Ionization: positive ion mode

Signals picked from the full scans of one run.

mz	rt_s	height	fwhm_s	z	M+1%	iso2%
605.531	995	5.4e1	25	-	-	-
560.467	995	3.5e1	4	-	-	-
697.626	995	1.6e1	4	-	-	-
621.563	996	5.4e1	10	-	-	-
536.476	996	5.2e1	15	-	-	-
229.133	996	3.7e1	31	-	-	-
273.159	996	3.6e1	6	-	-	-
659.578	996	3.4e1	5	-	-	-
696.588	996	3.3e1	3	-	-	-
746.641	996	2.8e1	6	-	-	-
754.637	996	1.7e1	5	-	-	-
674.595	996	6.2e1	12	-	-	-
593.534	996	4.9e1	11	-	-	-
658.568	996	4.8e1	3	-	-	-
226.943	996	4.7e1	7	-	-	-
520.443	996	3.2e1	6	-	-	-
547.454	996	2.6e1	4	-	-	-
535.459	996	2.5e1	7	-	-	-
419.279	996	1.8e1	4	-	-	-
527.492	996	1.7e1	3	-	-	-
662.589	997	7.0e1	4	-	-	-
610.575	997	6.7e1	3	-	-	-
597.563	997	2.9e1	8	-	-	-
573.468	997	2.4e1	3	-	-	-
500.492	997	1.9e1	5	-	-	-
265.952	998	5.1e1	7	-	-	-
728.639	998	2.5e1	7	-	-	-
494.430	998	2.0e1	6	-	-	-
678.631	998	4.9e1	5	-	-	-
647.565	998	4.4e1	4	-	-	-
102.093	998	1.8e1	3	-	-	-
397.302	998	1.5e1	3	-	-	-
577.501	999	4.0e1	4	-	-	-
522.460	999	3.6e1	8	-	-	-
182.189	999	2.5e1	7	-	-	-
543.440	999	1.4e1	5	-	-	-
525.487	999	2.0e1	6	-	-	-
505.415	999	1.3e1	4	-	-	-
279.148	1000	7.2e1	4	-	-	-
636.592	1000	6.8e1	7	-	-	-
642.532	1000	3.3e1	4	-	-	-
511.461	1000	2.0e1	5	-	-	-
484.443	1000	1.1e1	4	-	-	-
167.033	1000	4.8e1	4	-	-	-
539.498	1000	3.2e1	17	-	-	-
111.022	1000	2.9e1	9	-	-	-
573.380	1000	1.2e1	3	-	-	-
621.551	1001	6.3e1	8	-	-	-
784.509	1001	3.1e1	3	-	-	-
518.425	1001	2.8e1	5	-	-	-
492.433	1001	1.4e1	5	-	-	-
664.604	1001	5.9e1	8	-	-	-
550.482	1001	5.8e1	3	-	-	-
588.500	1001	5.2e1	4	-	-	-
574.490	1001	4.9e1	15	-	-	-
635.560	1001	4.6e1	5	-	-	-
371.292	1001	4.3e1	4	-	-	-
584.572	1001	2.5e1	6	-	-	-
480.416	1001	2.2e1	4	-	-	-
687.619	1001	1.8e1	5	-	-	-
734.684	1002	3.1e1	5	-	-	-
636.578	1002	6.8e1	3	-	-	-
635.574	1002	5.4e1	15	-	-	-
659.564	1002	4.6e1	3	-	-	-
158.964	1002	3.7e1	15	-	-	-
657.552	1002	3.3e1	6	-	-	-
419.292	1002	2.2e1	4	-	-	-
265.951	1003	5.5e1	5	-	-	-
553.520	1003	3.0e1	4	-	-	-
471.299	1003	2.3e1	3	-	-	-
492.409	1003	1.5e1	7	-	-	-
634.578	1003	7.2e1	3	-	-	-
616.531	1003	5.7e1	6	-	-	-
540.513	1003	4.6e1	9	-	-	-
663.580	1003	3.6e1	4	-	-	-
748.625	1003	1.6e1	5	-	-	-
304.279	1003	1.3e1	6	-	-	-
652.612	1004	5.6e1	14	-	-	-
538.492	1004	5.0e1	12	-	-	-
659.572	1004	4.1e1	3	-	-	-
656.547	1004	4.0e1	6	-	-	-
629.516	1004	3.8e1	3	-	-	-
716.626	1004	3.4e1	10	-	-	-
639.590	1004	3.3e1	7	-	-	-
561.464	1004	2.9e1	5	-	-	-
547.450	1004	2.2e1	5	-	-	-
102.101	1004	1.6e1	5	-	-	-
136.024	1004	1.4e1	5	-	-	-
607.542	1004	6.3e1	12	-	-	-
718.634	1004	3.8e1	5	-	-	-
534.465	1004	3.5e1	6	-	-	-
586.485	1004	3.3e1	5	-	-	-
546.462	1004	3.1e1	2	-	-	-
508.453	1004	3.0e1	10	-	-	-
102.131	1004	3.0e1	38	-	-	-
669.575	1004	2.5e1	3	-	-	-
517.406	1004	1.6e1	5	-	-	-
454.401	1004	1.1e1	3	-	-	-
650.591	1005	6.8e1	6	-	-	-
664.613	1005	6.2e1	8	-	-	-
